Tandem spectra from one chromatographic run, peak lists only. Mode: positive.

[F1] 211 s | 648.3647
strong (>30%): 337.104 648.363
medium (5-30%): 337.136 338.105 637.369 645.351 645.888
weak (<5%): 89.059 149.060 637.889 646.376 646.405

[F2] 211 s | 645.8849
strong (>30%): 181.048 337.105 337.139 645.889
medium (5-30%): 89.061 133.087 199.057 267.102 303.196 315.159 333.126 333.169 334.130 335.169 338.142 487.163 489.192 567.349 631.275 634.903 637.372 643.411

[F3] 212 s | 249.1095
strong (>30%): 249.111
medium (5-30%): 113.044 120.055 144.057 161.095 186.040 198.090 199.991 228.070 237.079
weak (<5%): 109.102 154.996 213.032 215.023 216.026 228.010 233.092

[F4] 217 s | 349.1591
strong (>30%): 349.162
medium (5-30%): 79.056 140.923 149.059 151.096 153.090 155.053 155.104 164.041 164.110 167.080 186.121 200.152 256.032 273.159 274.901 277.223 283.125 285.038 287.085 329.246 333.210

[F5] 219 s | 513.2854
strong (>30%): 513.286
medium (5-30%): 80.057 89.059 102.067 107.084 131.071 133.081 144.081 165.056 177.115 188.101 236.795 279.802 309.166 315.181 393.819 419.723 505.956 507.941 511.086 511.575 511.613

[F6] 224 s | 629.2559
strong (>30%): 629.253
medium (5-30%): 83.047 109.065 155.024 162.097 184.073 209.075 247.128 256.109 289.904 303.121 343.977 355.101 377.241 429.218 445.080 521.890 525.202 567.257 569.007 569.699 585.557

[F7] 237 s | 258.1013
strong (>30%): 197.084 215.021 258.102
medium (5-30%): 105.034 145.069 160.991 163.074 164.078 179.001 197.012 206.090 216.028 218.073
weak (<5%): 139.075 149.010 151.023 191.056 207.057 207.090 209.067 239.126 240.128

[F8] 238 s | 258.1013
strong (>30%): 215.022 258.103
medium (5-30%): 105.032 160.989 163.074 164.077 179.000 197.012 197.081 206.088
weak (<5%): 117.090 145.069 154.075 173.048 177.067 191.058 198.016 209.070 216.024 239.128 240.136 255.051

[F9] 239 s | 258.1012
strong (>30%): 215.022 258.100
medium (5-30%): 105.033 160.988 163.075 164.077 179.001 191.058 197.012 197.083 206.090 209.066 233.034 240.132
weak (<5%): 115.007 117.091 125.010 165.080 196.904 216.030 239.129 255.060

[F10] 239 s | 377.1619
strong (>30%): 258.101
medium (5-30%): 197.013 215.021 313.099
weak (<5%): 105.032 149.058 197.081 259.100 295.085

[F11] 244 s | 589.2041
strong (>30%): 275.089 337.105
medium (5-30%): 261.107 338.110 353.232
weak (<5%): 152.991 162.074 179.012 196.204 207.046 261.083 275.048 336.990 353.438 363.661 375.227 468.711 548.205 568.170

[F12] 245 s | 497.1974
strong (>30%): 261.109 497.193
medium (5-30%): 119.084 262.107 437.178
weak (<5%): 133.099 163.150 259.094 275.077 285.066 287.143 326.127 358.934 377.159 400.106 402.993 426.489 445.443

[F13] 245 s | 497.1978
strong (>30%): 261.107
medium (5-30%): 157.099 175.110 259.092 262.113 317.133 377.158 437.178
weak (<5%): 115.055 129.073 133.109 134.074 181.080 196.026 209.050 251.108 261.148 315.157 366.183 377.057 378.124 401.975

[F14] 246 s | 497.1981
strong (>30%): 259.097 261.111 497.200
medium (5-30%): 117.071 175.113 260.103 260.941 262.111 317.136 377.153 437.179 495.184
weak (<5%): 84.039 135.088 157.121 171.079 203.173 227.134 321.181 327.222 351.192 369.192

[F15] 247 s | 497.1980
strong (>30%): 259.093 261.109
medium (5-30%): 260.094 262.107 437.181 497.201
weak (<5%): 117.069 157.101 235.127 317.132 438.184

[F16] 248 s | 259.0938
strong (>30%): 259.093

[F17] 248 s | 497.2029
strong (>30%): 259.093 261.109
medium (5-30%): 260.094 262.111 497.207
weak (<5%): 133.107 437.183

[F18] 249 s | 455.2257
strong (>30%): 455.219
medium (5-30%): 81.032 86.088 133.106 155.003 210.910 217.119 233.034 235.272 239.180 249.076 279.240 324.084 331.087 407.109 407.171 415.018 431.006 435.671 439.252 452.174 453.244

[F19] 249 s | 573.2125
strong (>30%): 261.108 337.104
medium (5-30%): 259.095 260.096 338.109 365.133
weak (<5%): 120.077 122.938 217.114 262.112

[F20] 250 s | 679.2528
strong (>30%): 337.103 365.134
medium (5-30%): 135.116 179.074 241.003 259.174 261.106 276.115 287.090 339.113 365.013 366.140 367.141 416.995 466.980 598.007 659.390
weak (<5%): 192.064 349.025 365.202 575.667 594.858

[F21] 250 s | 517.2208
strong (>30%): 517.218
medium (5-30%): 89.063 121.092 123.043 167.105 177.112 192.108 197.017 251.053 261.108 262.117 289.079 299.137 320.139 412.194 417.083 480.816 497.194 497.662 514.287 515.183 515.271

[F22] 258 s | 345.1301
strong (>30%): 163.075 345.128
medium (5-30%): 99.082 105.035 111.036 135.042 149.060 202.082 203.933 211.131 215.017 217.200 219.056 240.225 247.098 275.113 292.196 329.139 333.942 343.172
weak (<5%): 211.090 215.070

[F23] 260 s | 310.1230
strong (>30%): 116.016 118.031 166.956
medium (5-30%): 82.991 99.083 100.020 157.091 167.960 168.093 198.002 223.016 224.017 251.167 254.057 275.202 279.083 293.187 293.211 310.120
weak (<5%): 109.066 119.034 308.191

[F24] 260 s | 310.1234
strong (>30%): 100.021 116.015 118.032 166.955
medium (5-30%): 184.964 223.015 254.062 255.062 279.081 293.215 310.124
weak (<5%): 82.989 84.045 101.020 105.028 168.958 291.205 308.176

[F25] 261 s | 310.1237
strong (>30%): 100.021 116.018 118.031 166.957
medium (5-30%): 127.108 140.130 167.004 168.960 184.964 193.129 223.016 236.125 254.056 279.082 291.145 293.203 310.125
weak (<5%): 123.076 133.018 153.087 215.012 228.754

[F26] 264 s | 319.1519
strong (>30%): 319.153
medium (5-30%): 150.063 237.079 261.113 271.285 317.175
weak (<5%): 128.059 147.118 149.061 173.131 180.951 205.176 233.081 241.044 255.215 257.115 261.012 285.892 286.048 295.890 300.182 315.880

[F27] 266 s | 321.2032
strong (>30%): 319.149 321.206
medium (5-30%): 81.072 161.095 182.085 197.115 203.024 216.100 237.024 253.094 261.097 261.173 274.892 277.864 292.922 293.174 303.190 319.111
weak (<5%): 207.126 209.070 273.044 297.017

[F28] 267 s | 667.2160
strong (>30%): 337.102 353.098
medium (5-30%): 338.109 354.104
weak (<5%): 355.104

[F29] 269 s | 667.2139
strong (>30%): 337.105 353.099
medium (5-30%): 338.103 354.103
weak (<5%): 337.055 609.262

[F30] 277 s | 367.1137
strong (>30%): 365.135
medium (5-30%): 367.117
weak (<5%): 149.097 163.044 234.222 347.685 365.287

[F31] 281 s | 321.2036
strong (>30%): 319.186 321.202
medium (5-30%): 85.063 93.072 105.028 149.058 158.969 159.118 197.117 214.145 225.111 228.158 239.070 245.840 261.070 272.902 274.206 279.912 317.122 317.755
weak (<5%): 107.965 261.000

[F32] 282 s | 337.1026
strong (>30%): 337.104
medium (5-30%): 335.216
weak (<5%): 133.106 181.118 191.036 196.928 240.881 263.046 269.133 270.135 287.093 291.084 291.192 305.319 317.184

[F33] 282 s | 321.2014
strong (>30%): 321.200
medium (5-30%): 99.041 120.079 127.108 136.046 151.103 171.141 174.035 179.067 205.189 215.016 219.067 241.186 277.111 277.210 319.183
weak (<5%): 110.964 179.002 189.168 204.994 220.128 291.120

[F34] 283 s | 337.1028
strong (>30%): 337.104
medium (5-30%): 335.219
weak (<5%): 156.113 181.880 195.098 207.002 234.156 252.087 269.090 269.133 293.136 323.796 335.161

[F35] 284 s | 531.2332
strong (>30%): 531.237
medium (5-30%): 140.969 165.054 183.100 190.039 233.076 244.169 261.113 319.194 320.143 321.151 332.114 342.178 373.058 445.196 448.040 457.383 470.268 478.668 485.014 495.165 501.161

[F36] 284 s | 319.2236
strong (>30%): 319.221
medium (5-30%): 317.139
weak (<5%): 79.053 105.030 139.109 149.057 150.064 151.071 152.064 165.085 193.055 194.095 199.128 246.147 251.252 261.101 274.914 299.239 302.904 311.688 315.383 317.173

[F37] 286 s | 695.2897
strong (>30%): 695.293
medium (5-30%): 143.080 184.069 193.104 212.151 213.062 253.157 254.029 255.005 271.083 275.015 279.115 368.228 450.146 466.856 501.173 525.984 575.267 635.259 636.268 664.280 693.260

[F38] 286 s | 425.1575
strong (>30%): 425.153
medium (5-30%): 116.112 131.085 167.109 225.046 256.064 311.134 318.032 335.960 350.415 364.991 378.057
weak (<5%): 147.118 152.993 180.986 237.056 250.152 261.113 275.188 300.115 339.223 405.094

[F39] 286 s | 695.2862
strong (>30%): 695.294
medium (5-30%): 110.949 151.040 171.117 211.104 213.133 254.159 275.143 288.919 292.207 303.122 325.176 331.227 333.120 335.174 336.169 339.176 495.006 516.227 575.241 588.412 635.259

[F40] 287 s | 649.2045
strong (>30%): 337.105
medium (5-30%): 335.090 338.106
weak (<5%): 336.088

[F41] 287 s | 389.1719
strong (>30%): 389.171
medium (5-30%): 92.060 159.012 163.073 164.086 175.145 176.151 215.022 217.022 227.137 247.103 259.070 263.234 271.204 306.130 309.257 329.101 329.145 347.223 348.985 373.278 387.242

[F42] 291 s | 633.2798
strong (>30%): 633.288
medium (5-30%): 138.059 216.138 227.131 241.120 256.975 261.109 319.227 337.104 338.110 339.059 345.992 347.090 347.145 370.979 393.055 415.232 422.480 431.194 489.165 564.728 616.333

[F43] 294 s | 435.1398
strong (>30%): 95.088 97.029 121.062 136.085 139.075 140.995 151.015 154.943 193.120 212.068 215.041 303.151 307.672 317.114 333.168 340.823 390.097 392.071 399.348 433.182 433.254 433.315

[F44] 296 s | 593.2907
strong (>30%): 575.280 576.281
medium (5-30%): 133.066 155.087 193.062 210.064 211.076 223.075 224.079 225.094 234.079 239.071 317.116 337.107 357.149 397.187 398.197 399.161 400.174 577.287 591.401 593.296

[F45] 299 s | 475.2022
strong (>30%): 89.059 149.026 149.061 163.075 475.208
medium (5-30%): 105.035 117.092 142.951 150.066 159.009 164.079 211.070 215.015 235.157 261.106 262.078 295.087 381.274 415.187 429.179 429.210 453.079

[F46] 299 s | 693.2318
strong (>30%): 337.103 379.113
medium (5-30%): 81.037 139.052 154.937 168.091 169.962 183.100 227.165 246.101 277.211 331.090 338.107 339.105 365.146 380.129 381.112 466.155 469.035 548.347 685.323 691.388

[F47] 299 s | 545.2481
strong (>30%): 337.106 545.255
medium (5-30%): 101.060 102.065 190.115 213.073 233.080 301.145 310.199 320.138 334.160 368.304 409.863 413.235 461.368 498.467 498.497 499.497 507.498 516.495 529.272 543.304

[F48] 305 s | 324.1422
strong (>30%): 123.116 155.032 277.141 324.139
medium (5-30%): 81.071 115.037 127.144 131.050 156.026 165.069 180.100 195.035 233.092 233.194 236.112 241.076 252.089 255.159 261.075 264.091 277.773 315.078

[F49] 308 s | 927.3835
strong (>30%): 923.011 927.383
medium (5-30%): 193.097 425.229 627.271 790.994 807.324 867.355 868.368 924.012
weak (<5%): 179.086 229.923 247.932 306.197 434.954 463.240 567.265 678.991 687.293 688.294 922.017 925.024

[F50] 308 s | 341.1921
strong (>30%): 105.032 163.075 341.194
medium (5-30%): 85.027 145.066 145.100 150.988 163.029 164.062 189.007 230.109 233.088 246.053 248.027 267.065 269.184 273.125 274.911 277.193 339.108 339.179 339.242

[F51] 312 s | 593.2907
strong (>30%): 279.138 575.278 576.279 593.296
medium (5-30%): 105.031 147.080 221.097 222.902 223.080 225.089 226.098 227.069 239.076 264.150 277.113 293.116 294.127 295.136 311.132 315.111 591.266 591.371

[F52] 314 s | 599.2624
strong (>30%): 311.127 599.265
medium (5-30%): 142.938 144.930 164.922 165.073 257.187 289.175 312.135 313.128 319.074 365.129 386.234 399.278 401.173 431.070 503.271 510.929 588.365 596.267 596.406 597.368

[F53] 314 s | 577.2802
strong (>30%): 261.111 311.125 337.103
medium (5-30%): 142.934 179.088 262.110 291.155 312.128 313.121 319.192 327.188 338.106 365.142 366.141 369.214 402.221 445.251 446.313 461.017 547.306 558.269 575.354

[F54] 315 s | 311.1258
strong (>30%): 149.060 311.125
medium (5-30%): 75.051 97.064 99.082 127.110 135.115 142.937 155.103 158.925 160.949 162.099 177.124 194.125 231.212 248.980 253.258 291.195 293.212 295.191 302.205
weak (<5%): 79.053

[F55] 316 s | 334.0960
strong (>30%): 149.059
medium (5-30%): 105.033 150.062 334.096
weak (<5%): 215.022

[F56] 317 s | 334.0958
strong (>30%): 149.059
medium (5-30%): 105.033 150.063 334.096
weak (<5%): 215.023

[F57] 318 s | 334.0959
strong (>30%): 149.059
medium (5-30%): 105.033 150.063 334.096
weak (<5%): 215.023

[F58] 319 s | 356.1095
strong (>30%): 105.034 149.059 356.108
medium (5-30%): 179.000 217.062 285.066 311.096
weak (<5%): 107.084 181.039 215.018 215.178 247.163 347.154

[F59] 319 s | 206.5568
strong (>30%): 105.033 204.052
medium (5-30%): 106.042 116.999 148.080 149.100 160.993 165.109 168.999 179.002 180.002 195.051 196.980 197.011
weak (<5%): 178.978

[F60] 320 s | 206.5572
strong (>30%): 105.033
medium (5-30%): 106.035 118.002 160.988 165.117 168.996 179.005 195.051 197.011 204.054
weak (<5%): 105.070 148.083 150.982 161.136 166.095 166.121 172.990 186.043 195.010 199.824

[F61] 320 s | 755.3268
strong (>30%): 337.104 441.208
medium (5-30%): 440.270 442.215 443.220
weak (<5%): 149.058 197.013 216.062 338.102 441.270 442.037 753.454

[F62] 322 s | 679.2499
strong (>30%): 337.103 365.135
medium (5-30%): 338.108 363.121 366.138 677.447
weak (<5%): 367.152 521.223

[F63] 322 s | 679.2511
strong (>30%): 337.106 365.135
medium (5-30%): 338.111 363.124 366.136 677.443
weak (<5%): 330.120 361.224

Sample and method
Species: Homo sapiens
Mass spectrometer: maXis
Preparation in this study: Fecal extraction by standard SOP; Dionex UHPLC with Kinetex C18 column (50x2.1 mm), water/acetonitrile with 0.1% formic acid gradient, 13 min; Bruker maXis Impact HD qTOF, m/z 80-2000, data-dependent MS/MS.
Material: feces
Project: Danone fermentation study
